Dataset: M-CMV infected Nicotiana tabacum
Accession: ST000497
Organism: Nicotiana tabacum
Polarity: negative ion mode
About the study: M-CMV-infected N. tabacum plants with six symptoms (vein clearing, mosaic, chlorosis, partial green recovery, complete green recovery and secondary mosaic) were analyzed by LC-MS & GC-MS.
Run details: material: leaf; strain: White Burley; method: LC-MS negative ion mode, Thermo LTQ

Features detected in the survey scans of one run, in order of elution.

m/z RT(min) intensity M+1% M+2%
593.2 5.36 3.3e4 32 -
263.3 5.36 3.2e4 16 -
577.5 5.36 1.7e4 31 -
311.3 5.37 2.0e5 17 7
373.0 5.37 9.1e4 13 9
372.2 5.37 1.8e4 - -
235.2 5.37 1.6e4 15 -
642.9 5.37 1.4e4 40 -
309.4 5.37 1.2e4 - -
269.4 5.39 7.9e3 - -
431.4 5.39 1.8e4 25 -
321.3 5.39 1.7e4 17 -
271.3 5.39 9.9e3 13 -
481.5 5.39 7.0e3 - -
421.3 5.39 6.3e3 34 -
254.3 5.40 7.7e6 13 2
509.4 5.40 2.7e5 - -
508.4 5.40 9.6e4 - -
815.7 5.40 8.0e4 41 -
505.4 5.40 7.8e4 41 -
817.7 5.40 3.8e4 38 17
913.4 5.40 3.4e4 59 -
92.3 5.40 1.2e4 - -
353.4 5.40 1.1e4 - -
392.5 5.40 9.3e3 - -
352.4 5.40 8.9e3 - -
657.6 5.40 6.7e3 63 -
700.6 5.40 6.6e3 61 -
587.5 5.40 6.6e3 - -
586.5 5.40 6.3e3 - -
253.5 5.41 5.8e5 - -
252.5 5.41 9.6e4 - -
251.5 5.41 1.9e4 - -
635.0 5.41 1.5e4 - -
737.6 5.41 1.1e4 27 -
912.7 5.41 6.6e3 - -
227.3 5.42 1.9e5 14 2
653.5 5.42 1.1e4 64 -
277.3 5.42 6.7e5 20 2
295.3 5.42 6.3e4 22 -
406.5 5.42 7.6e3 - -
106.2 5.43 1.4e4 - -
221.3 5.43 1.2e4 20 -
770.7 5.43 8.8e3 58 -
325.3 5.44 3.4e5 21 8
386.9 5.44 1.2e5 21 7
656.7 5.44 2.6e4 - -
595.4 5.44 2.6e4 31 16
670.7 5.44 2.0e4 - -
655.6 5.44 1.2e4 - -
409.3 5.44 1.1e4 - -
669.6 5.44 1.1e4 - -
265.3 5.44 1.1e4 - -
395.3 5.44 9.6e3 22 -
441.4 5.44 8.5e3 - -
386.2 5.44 1.8e4 - -
355.0 5.44 8.3e3 - -
411.5 5.45 1.1e4 - -
485.3 5.46 2.5e4 26 -
244.3 5.46 1.4e4 17 -
379.4 5.46 1.0e4 - -
242.3 5.47 2.1e4 21 -
301.4 5.47 1.5e4 21 -
934.8 5.47 1.0e4 - -
262.3 5.47 1.0e4 - -
653.5 5.47 1.8e4 42 -
157.1 5.47 1.5e4 - -
459.5 5.47 1.2e4 - -
455.2 5.47 8.9e3 - -
935.4 5.48 9.7e4 58 -
271.4 5.48 6.6e4 20 -
433.4 5.48 4.2e4 28 -
507.5 5.48 4.1e4 35 -
269.4 5.48 2.0e4 - -
270.5 5.48 1.4e4 - -
860.2 5.48 6.4e3 - -
106.8 5.49 2.9e4 - -
555.5 5.49 2.6e4 23 12
481.4 5.49 2.7e5 30 -
241.4 5.49 7.0e4 - -
343.2 5.49 1.3e4 - -
812.8 5.49 6.7e3 34 -
752.4 5.50 2.3e4 - -
951.4 5.50 1.1e4 58 -
407.5 5.50 9.9e3 - -
279.4 5.51 5.3e5 21 -
483.4 5.51 1.2e5 25 -
339.3 5.51 1.2e5 21 7
400.9 5.51 4.0e4 13 -
394.3 5.51 1.3e4 - -
248.3 5.51 9.4e3 - -
291.3 5.51 9.4e3 - -
794.8 5.51 8.9e3 47 -
671.6 5.51 7.7e3 36 -
402.0 5.51 7.6e3 - -
697.4 5.51 7.5e3 59 -
675.3 5.51 1.2e5 37 9
297.4 5.51 1.2e4 - -
495.4 5.51 1.2e4 - -
253.3 5.52 7.9e4 - -
205.2 5.52 5.8e4 13 -
392.9 5.52 1.3e4 - -
709.6 5.52 7.2e3 - -
793.7 5.53 1.4e4 - -
546.9 5.53 1.4e4 19 -
731.7 5.53 6.3e3 - -
460.6 5.53 6.2e3 - -
305.3 5.53 6.3e5 21 2
345.4 5.53 5.4e5 26 7
331.4 5.53 3.7e5 25 8
445.5 5.53 2.0e5 36 15
646.8 5.53 6.2e4 - -
751.4 5.53 4.9e4 - -
560.7 5.53 4.6e4 - -
887.2 5.53 3.6e4 69 29
659.7 5.53 2.7e4 - -
485.4 5.53 2.2e4 27 -
848.3 5.53 1.3e4 71 -
712.7 5.53 1.3e4 64 -
373.4 5.53 1.2e4 40 -
809.6 5.53 1.1e4 53 -
329.3 5.53 9.0e3 - -
753.4 5.53 8.4e3 45 -
859.3 5.53 8.1e3 - -
775.5 5.53 7.9e3 - -
904.2 5.53 6.7e3 - -
519.6 5.53 6.5e3 - -
404.5 5.54 3.6e4 - -
267.4 5.54 1.3e4 - -
773.6 5.54 1.3e4 - -
506.0 5.54 9.6e3 - -
662.8 5.54 9.5e3 - -
661.8 5.54 7.7e3 - -
903.5 5.54 6.3e3 - -
397.7 5.55 1.0e4 - -
863.3 5.55 1.0e4 34 -
675.3 5.55 1.6e5 31 9
483.4 5.55 1.1e5 - -
409.4 5.55 1.8e4 27 -
489.3 5.55 1.8e4 - -
461.5 5.55 9.5e3 - -
286.6 5.56 1.1e5 18 -
285.5 5.56 2.7e4 - -
763.6 5.56 8.2e3 44 -
381.4 5.56 7.1e3 - -
301.3 5.57 1.6e4 - -
750.8 5.57 1.1e4 - -
411.5 5.58 1.5e4 - -
396.4 5.58 1.4e4 - -
919.4 5.58 1.1e4 37 -
106.2 5.58 1.1e4 - -
533.4 5.58 1.0e4 - -
255.3 5.58 1.9e6 16 2
473.5 5.58 5.9e5 32 7
534.9 5.58 2.4e5 27 -
918.7 5.58 3.1e4 39 14
804.8 5.58 2.3e4 63 21
510.6 5.58 1.9e4 36 -
917.5 5.58 1.8e4 - -
876.8 5.58 1.8e4 39 -
818.2 5.58 1.7e4 71 -
803.8 5.58 1.6e4 - -
875.7 5.58 1.3e4 - -
861.4 5.58 1.0e4 - -
659.1 5.58 8.3e3 - -
587.2 5.58 8.0e3 - -
601.2 5.58 7.5e3 - -
808.7 5.58 6.9e3 - -
817.5 5.58 6.6e3 - -
714.7 5.58 6.4e3 - -
534.3 5.59 3.0e4 - -
509.4 5.59 1.8e4 - -
513.2 5.60 5.0e4 34 8
862.3 5.60 1.4e4 - -
495.4 5.60 1.3e4 34 -
160.7 5.60 7.5e3 - -
352.5 5.61 7.4e3 - -
254.6 5.62 2.7e4 - -
592.2 5.62 9.2e3 62 -
281.4 5.62 3.4e5 18 -
873.6 5.62 3.6e4 - -
847.3 5.62 8.1e3 - -
915.5 5.63 5.9e4 61 -
677.4 5.63 1.8e4 44 22
489.4 5.63 6.2e3 - -
741.3 5.64 1.5e4 45 15
437.5 5.64 7.7e3 35 -
513.2 5.64 5.1e4 - -
647.8 5.64 2.9e4 61 -
269.4 5.64 2.8e4 - -
443.4 5.64 1.1e4 47 -
559.6 5.65 8.0e4 - -
759.7 5.65 5.0e4 - -
349.1 5.65 4.9e4 26 -
517.6 5.65 2.3e4 52 -
405.5 5.65 1.8e4 - -
561.7 5.65 1.8e4 - -
348.5 5.65 1.5e4 - -
660.7 5.65 1.4e4 - -
861.7 5.65 1.2e4 - -
